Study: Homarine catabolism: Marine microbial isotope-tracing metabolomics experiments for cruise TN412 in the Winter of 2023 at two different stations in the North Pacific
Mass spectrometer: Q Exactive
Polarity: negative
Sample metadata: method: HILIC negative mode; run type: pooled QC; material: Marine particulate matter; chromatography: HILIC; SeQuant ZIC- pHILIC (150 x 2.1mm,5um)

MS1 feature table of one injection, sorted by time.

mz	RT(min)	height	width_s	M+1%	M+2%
87.008	0.08	2.4e5	11	-	-
124.015	0.08	1.4e5	3	-	-
165.041	0.08	1.4e5	3	-	-
68.995	0.08	7.8e4	7	-	-
71.013	0.10	1.9e5	7	-	-
171.067	0.10	1.6e5	5	-	-
79.956	0.10	1.3e5	6	-	-
99.008	0.10	9.1e4	8	-	-
186.078	0.10	9.1e4	6	-	-
227.057	0.10	4.9e4	4	-	-
157.011	0.11	4.5e4	5	-	-
326.852	0.13	2.0e5	21	-	-
115.003	0.13	2.0e5	7	-	-
88.987	0.13	1.8e5	4	-	-
139.937	0.13	1.7e5	4	-	-
133.944	0.13	9.5e4	4	-	-
61.011	0.13	9.3e4	5	-	-
162.939	0.14	2.3e5	11	-	-
62.984	0.14	2.3e5	9	-	-
358.800	0.14	2.2e5	8	-	-
91.021	0.14	1.7e5	51	-	-
178.933	0.14	1.7e5	15	-	-
382.818	0.14	1.1e5	15	-	-
320.844	0.14	1.0e5	11	-	-
262.878	0.14	8.1e4	14	-	-
360.798	0.14	6.9e4	5	-	-
420.801	0.14	5.4e4	7	-	-
298.862	0.14	4.4e4	7	-	-
238.859	0.16	1.7e5	12	-	-
292.828	0.16	1.4e5	8	-	-
278.852	0.16	1.2e5	7	-	-
398.792	0.16	1.1e5	18	-	-
336.818	0.16	9.4e4	6	-	-
480.738	0.16	7.5e4	16	-	-
200.903	0.16	6.3e4	14	-	-
374.774	0.16	5.1e4	12	-	-
118.957	0.17	1.4e5	24	-	-
61.998	0.17	9.8e4	8	-	-
156.913	0.17	5.8e4	9	-	-
97.983	0.17	4.6e4	11	-	-
177.931	0.17	4.3e4	9	-	-
171.067	0.22	7.9e4	3	-	-
400.791	0.25	3.6e4	10	-	-
61.998	0.27	9.1e4	27	-	-
141.973	0.29	6.3e4	11	-	-
148.112	0.29	3.6e4	31	-	-
212.131	0.30	3.9e4	12	-	-
212.875	0.30	2.9e4	9	-	-
90.970	0.30	2.8e4	7	-	-
133.032	0.30	2.4e4	11	-	-
184.007	0.32	4.0e4	15	-	-
138.030	0.32	2.9e4	7	-	-
128.034	0.32	2.6e4	6	-	-
161.957	0.33	6.3e4	23	-	-
96.976	0.33	2.9e4	8	-	-
80.011	0.35	1.4e5	54	-	-
118.926	0.35	3.7e4	48	-	-
119.001	0.37	9.0e4	37	-	-
151.039	0.37	4.0e4	8	-	-
336.328	0.38	9.1e4	19	-	-
161.944	0.38	5.9e4	46	-	-
162.947	0.38	5.7e4	20	-	-
206.046	0.38	3.9e4	32	-	-
339.905	0.38	3.9e4	13	-	-
177.931	0.38	3.7e4	8	-	-
420.801	0.38	3.6e4	12	-	-
112.998	0.38	2.6e4	8	-	-
171.138	0.40	4.2e4	42	-	-
113.023	0.40	2.6e4	7	-	-
101.982	0.41	1.6e5	4	-	-
61.004	0.41	6.6e4	22	-	-
82.040	0.45	1.4e5	11	-	-
61.036	0.46	6.2e4	22	-	-
61.027	0.49	6.0e4	40	-	-
61.017	0.51	8.5e4	9	-	-
311.169	0.51	3.8e4	37	-	-
344.824	0.53	4.5e4	12	-	-
249.046	0.53	2.5e4	6	-	-
214.081	0.54	1.4e5	11	-	-
148.051	0.54	9.0e4	5	-	-
101.023	0.56	3.6e4	25	-	-
99.044	0.57	3.2e4	13	-	-
100.003	0.59	3.8e4	47	-	-
206.163	0.59	3.2e4	21	-	-
61.009	0.61	4.2e4	39	-	-
149.046	0.62	2.7e4	9	-	-
239.107	0.62	2.4e4	11	-	-
82.029	0.64	8.4e4	13	-	-
186.078	0.64	6.0e4	17	-	-
61.005	0.64	5.8e4	17	-	-
138.066	0.64	4.8e4	10	-	-
96.056	0.64	4.6e4	11	-	-
134.072	0.64	3.3e4	5	-	-
82.040	0.65	2.5e5	7	-	-
92.024	0.65	1.3e5	9	-	-
108.056	0.65	4.8e4	16	-	-
68.013	0.67	1.3e5	7	-	-
124.051	0.67	6.6e4	17	-	-
97.040	0.67	6.2e4	5	-	-
122.035	0.67	4.8e4	17	-	-
177.078	0.67	4.4e4	10	-	-
175.062	0.67	3.9e4	20	-	-
138.030	0.67	2.9e4	22	-	-
145.051	0.70	1.2e5	9	-	-
107.043	0.70	8.8e4	20	-	-
65.997	0.70	8.8e4	14	-	-
147.067	0.70	7.1e4	16	-	-
189.078	0.70	3.6e4	10	-	-
137.035	0.71	3.3e4	16	-	-
117.954	0.71	3.2e4	18	-	-
366.845	0.74	4.5e4	4	-	-
112.998	0.76	3.0e4	11	-	-
148.025	0.76	2.8e4	10	-	-
221.890	0.76	2.7e4	8	-	-
154.884	0.76	2.4e4	5	-	-
61.027	0.78	6.9e4	10	-	-
170.996	0.78	3.4e4	18	-	-
92.024	0.79	1.6e5	4	-	-
114.019	0.79	6.5e4	7	-	-
85.003	0.79	2.8e4	13	-	-
129.055	0.79	2.8e4	8	-	-
61.004	0.81	6.7e4	9	-	-
227.202	0.81	3.5e4	18	-	-
98.948	0.84	5.1e4	13	-	-
221.155	0.84	3.6e4	13	-	-
117.018	0.84	3.5e4	10	-	-
96.976	0.84	2.6e4	21	-	-
103.003	0.84	2.6e4	13	-	-
132.056	0.87	2.2e5	5	-	-
120.056	0.87	1.4e5	4	-	-
105.045	0.87	1.3e5	6	-	-
121.051	0.87	1.3e5	4	-	-
214.081	0.87	1.3e5	8	-	-
150.067	0.87	1.2e5	4	-	-
171.067	0.87	8.8e4	8	-	-
157.051	0.87	8.7e4	5	-	-
147.067	0.87	7.8e4	6	-	-
131.035	0.87	7.4e4	5	-	-
118.040	0.87	6.4e4	6	-	-
211.280	0.87	3.3e4	54	-	-
320.844	0.87	3.0e4	6	-	-
61.998	0.88	9.1e4	24	-	-
78.918	0.90	3.7e4	25	-	-
227.126	0.90	3.5e4	9	-	-
101.982	0.92	1.3e5	27	-	-
266.011	0.92	2.8e4	14	-	-
212.874	0.93	3.1e4	34	-	-
184.007	0.96	3.3e4	46	-	-
118.040	0.98	7.6e4	7	-	-
131.035	0.98	5.9e4	6	-	-
74.024	0.98	4.9e4	9	-	-
212.132	0.98	4.8e4	51	-	-
366.845	0.98	4.3e4	20	-	-
256.236	0.99	1.3e5	83	-	-
61.017	0.99	5.5e4	25	-	-
283.630	0.99	3.9e4	33	-	-
227.121	0.99	3.2e4	6	-	-
147.067	1.02	6.2e4	7	-	-
94.004	1.02	4.2e4	22	-	-
96.008	1.02	3.1e4	8	-	-
79.956	1.02	3.1e4	9	-	-
91.029	1.04	2.3e5	5	-	-
92.024	1.04	1.5e5	7	-	-
68.013	1.04	1.2e5	5	-	-
145.051	1.04	1.2e5	3	-	-
81.045	1.04	1.2e5	5	-	-
82.029	1.04	9.6e4	10	-	-
124.051	1.04	5.8e4	7	-	-
159.067	1.04	5.1e4	5	-	-
97.040	1.04	4.9e4	7	-	-
117.954	1.04	2.4e4	6	-	-
65.997	1.06	9.3e4	16	-	-
206.046	1.06	3.7e4	23	-	-
310.878	1.06	3.1e4	8	-	-
239.107	1.07	3.2e4	35	-	-
239.113	1.07	3.1e4	56	-	-
300.980	1.07	3.0e4	18	-	-
80.916	1.09	5.7e4	10	-	-
109.941	1.09	4.0e4	14	-	-
61.002	1.12	1.5e5	7	-	-
80.011	1.12	1.0e5	39	-	-
65.013	1.15	2.5e5	8	-	-
92.024	1.15	1.9e5	6	-	-
145.051	1.15	1.3e5	7	-	-
121.051	1.15	1.1e5	9	-	-
136.051	1.15	1.0e5	14	-	-
81.045	1.15	1.0e5	7	-	-
133.051	1.15	1.0e5	5	-	-
163.062	1.15	9.4e4	5	-	-
110.035	1.15	9.2e4	8	-	-
61.027	1.15	7.9e4	22	-	-
131.035	1.15	7.8e4	4	-	-
118.040	1.15	7.7e4	7	-	-
130.040	1.15	7.4e4	10	-	-
122.035	1.15	7.2e4	8	-	-
171.067	1.15	7.0e4	9	-	-
124.051	1.15	6.2e4	9	-	-
186.078	1.15	5.7e4	9	-	-
189.078	1.15	5.1e4	4	-	-
138.066	1.15	5.0e4	8	-	-
162.067	1.15	4.9e4	8	-	-
175.062	1.15	4.5e4	15	-	-
134.071	1.15	4.3e4	6	-	-
63.991	1.15	3.6e4	28	-	-
198.078	1.15	3.4e4	4	-	-
132.056	1.17	2.2e5	6	-	-
120.056	1.17	1.5e5	7	-	-
123.055	1.17	8.7e4	6	-	-
148.051	1.17	8.3e4	6	-	-
150.066	1.17	6.1e4	9	-	-
161.944	1.17	4.3e4	23	-	-
173.083	1.17	3.5e4	6	-	-
116.024	1.17	3.2e4	7	-	-
157.051	1.18	5.0e4	20	-	-
311.169	1.18	4.9e4	16	-	-
97.040	1.18	3.2e4	7	-	-
266.011	1.18	3.0e4	9	-	-
101.982	1.20	1.7e5	24	-	-
118.926	1.20	2.9e4	6	-	-
99.044	1.21	2.2e4	11	-	-
114.019	1.23	4.1e4	6	-	-
165.040	1.24	5.3e4	6	-	-
281.249	1.24	3.4e4	7	-	-
141.973	1.24	2.4e4	8	-	-
101.980	1.29	3.7e4	21	-	-
61.009	1.31	3.6e4	16	-	-
117.018	1.31	3.1e4	6	-	-
401.028	1.32	3.0e4	5	-	-
61.003	1.34	8.2e4	14	-	-
351.045	1.35	1.9e5	10	-	-
365.061	1.35	7.8e4	11	-	-
222.970	1.35	3.8e4	15	-	-
379.077	1.35	3.6e4	11	-	-
417.023	1.35	3.1e4	6	-	-
445.212	1.37	4.3e4	7	-	-
107.035	1.38	2.4e5	8	-	-
91.029	1.38	1.8e5	8	-	-
82.040	1.38	1.7e5	4	-	-
186.078	1.38	5.0e4	5	-	-
131.035	1.38	4.7e4	11	-	-
429.073	1.38	4.0e4	11	-	-
107.024	1.38	3.4e4	6	-	-
239.113	1.38	3.1e4	32	-	-
100.003	1.38	3.0e4	7	-	-
101.982	1.40	1.8e5	6	-	-
315.064	1.40	1.0e5	10	-	-
163.061	1.40	6.8e4	7	-	-
148.051	1.40	5.9e4	8	-	-
283.629	1.40	4.1e4	10	-	-
212.874	1.40	3.5e4	37	-	-
79.956	1.40	3.0e4	9	-	-
147.067	1.40	2.9e4	11	-	-
301.048	1.42	1.9e5	9	-	-
61.027	1.42	6.2e4	20	-	-
349.203	1.42	2.6e4	6	-	-
114.019	1.43	2.8e4	7	-	-
148.112	1.45	4.7e4	32	-	-
168.989	1.45	4.1e4	5	-	-
71.013	1.45	3.9e4	7	-	-
309.171	1.46	1.3e5	12	-	-
287.033	1.46	1.1e5	7	-	-
117.091	1.46	7.6e4	95	-	-
239.129	1.46	5.0e4	9	-	-
325.185	1.46	3.9e4	11	-	-
94.992	1.46	2.6e4	7	-	-
237.036	1.48	1.7e5	6	-	-
387.170	1.48	8.3e4	10	-	-
353.010	1.48	4.2e4	5	-	-
116.933	1.51	4.7e4	76	-	-
206.046	1.51	3.4e4	6	-	-
72.008	1.51	3.1e4	10	-	-
227.202	1.52	4.5e4	18	-	-
206.163	1.52	3.7e4	22	-	-
214.080	1.54	1.9e5	27	-	-
284.268	1.54	1.1e5	311	-	-
212.017	1.56	5.2e4	56	-	-
103.998	1.56	4.5e4	57	-	-
150.066	1.56	4.0e4	6	-	-
382.819	1.56	3.8e4	9	-	-
148.025	1.56	3.3e4	8	-	-
214.081	1.57	1.8e5	39	-	-
101.982	1.57	1.7e5	9	-	-
205.159	1.57	1.6e5	427	-	-
61.017	1.57	1.2e5	6	-	-
401.088	1.57	1.1e5	8	-	-
329.128	1.57	1.0e5	9	-	-
185.154	1.57	8.9e4	12	-	-
61.027	1.57	7.4e4	14	-	-
473.283	1.57	5.2e4	79	-	-
221.155	1.57	5.1e4	24	-	-
119.010	1.57	4.7e4	5	-	-
139.017	1.57	4.4e4	5	-	-
227.105	1.57	3.6e4	18	-	-
123.616	1.57	2.7e4	11	-	-
203.013	1.59	6.3e4	6	-	-
283.638	1.59	5.6e4	179	-	-
212.132	1.59	5.2e4	119	-	-
61.009	1.59	4.7e4	17	-	-
118.992	1.60	2.4e5	5	-	-
165.040	1.60	6.7e4	11	-	-
227.093	1.60	4.9e4	13	-	-
211.280	1.62	4.1e4	30	-	-
225.113	1.63	5.2e4	7	-	-
212.134	1.63	3.3e4	6	-	-
101.982	1.65	1.9e5	4	-	-
173.005	1.65	6.3e4	7	-	-
196.170	1.65	4.1e4	11	-	-
184.007	1.65	3.8e4	25	-	-
61.115	1.66	1.7e5	10	-	-
61.004	1.66	6.8e4	39	-	-
157.051	1.66	3.8e4	13	-	-
227.099	1.66	3.6e4	12	-	-
173.118	1.68	1.2e5	6	-	-
288.998	1.68	7.5e4	4	-	-
331.192	1.68	3.8e4	11	-	-
213.149	1.68	2.6e4	6	-	-
65.013	1.69	1.3e5	5	-	-
82.040	1.69	1.1e5	7	-	-
136.051	1.69	6.2e4	6	-	-
199.043	1.71	1.3e5	6	-	-
89.042	1.71	1.2e5	9	-	-
68.013	1.71	7.0e4	5	-	-
82.029	1.71	6.4e4	6	-	-
211.134	1.71	4.3e4	11	-	-
118.957	1.71	3.9e4	6	-	-
129.015	1.71	3.5e4	6	-	-
274.049	1.71	3.5e4	7	-	-
107.035	1.73	2.0e5	13	-	-
199.097	1.73	8.7e4	7	-	-
313.145	1.73	5.9e4	11	-	-
178.933	1.73	4.1e4	28	-	-
221.082	1.73	3.7e4	5	-	-
96.056	1.73	2.8e4	6	-	-
101.982	1.74	1.5e5	6	-	-
141.001	1.74	9.0e4	18	-	-
80.916	1.76	6.5e4	17	-	-
225.008	1.76	4.4e4	4	-	-
119.049	1.76	3.8e4	11	-	-
188.939	1.76	3.4e4	6	-	-
112.984	1.76	2.5e4	8	-	-
271.086	1.77	7.0e4	7	-	-
177.091	1.79	1.4e5	8	-	-
325.185	1.79	3.6e4	12	-	-
459.188	1.79	3.4e4	7	-	-
201.113	1.79	2.9e4	4	-	-
191.107	1.79	2.6e4	4	-	-
223.097	1.80	3.2e4	6	-	-
222.885	1.80	2.9e4	10	-	-
101.982	1.82	1.6e5	8	-	-
173.022	1.82	5.6e4	7	-	-
160.084	1.82	5.3e4	8	-	-
183.102	1.82	3.3e4	12	-	-
310.878	1.82	2.7e4	7	-	-
382.818	1.82	2.7e4	6	-	-
505.193	1.83	3.8e4	6	-	-
179.034	1.85	1.2e5	6	-	-
71.013	1.85	6.3e4	20	-	-
159.102	1.85	6.2e4	9	-	-
311.187	1.85	3.8e4	7	-	-
78.918	1.85	3.5e4	13	-	-
214.969	1.86	2.2e5	6	-	-
185.118	1.86	4.1e4	16	-	-
143.071	1.86	3.2e4	5	-	-
371.135	1.86	3.1e4	8	-	-
216.965	1.88	8.2e4	7	-	-
165.091	1.88	3.6e4	7	-	-
187.134	1.88	2.8e4	6	-	-
249.046	1.88	2.6e4	9	-	-
61.027	1.89	6.6e4	21	-	-
185.081	1.89	3.5e4	7	-	-
165.019	1.91	6.8e4	8	-	-
99.925	1.91	4.5e4	14	-	-
61.017	1.91	3.9e4	8	-	-
197.081	1.92	1.6e5	7	-	-
88.039	1.92	1.3e5	25	-	-
178.839	1.92	9.2e4	6	-	-
159.007	1.92	7.1e4	10	-	-
419.208	1.92	5.0e4	6	-	-
162.939	1.92	4.4e4	17	-	-
96.976	1.94	3.5e4	22	-	-
176.843	1.96	2.5e5	7	-	-
390.848	1.96	1.9e5	6	-	-
61.002	1.96	1.8e5	13	-	-
604.852	1.96	1.3e5	6	-	-
381.882	1.96	1.2e5	6	-	-
180.840	1.96	1.2e5	7	-	-
606.852	1.96	1.2e5	6	-	-
383.882	1.96	9.6e4	6	-	-
394.844	1.96	7.5e4	4	-	-
135.044	1.96	7.2e4	10	-	-
311.169	1.96	5.0e4	33	-	-
61.007	1.96	3.8e4	13	-	-
222.970	1.96	3.5e4	13	-	-
392.847	1.97	2.1e5	6	-	-
178.843	1.97	1.7e5	7	-	-
107.035	1.97	1.3e5	6	-	-
169.877	1.97	5.3e4	5	-	-
82.029	1.97	4.6e4	11	-	-
222.791	1.97	3.5e4	7	-	-
167.877	1.99	4.9e4	8	-	-
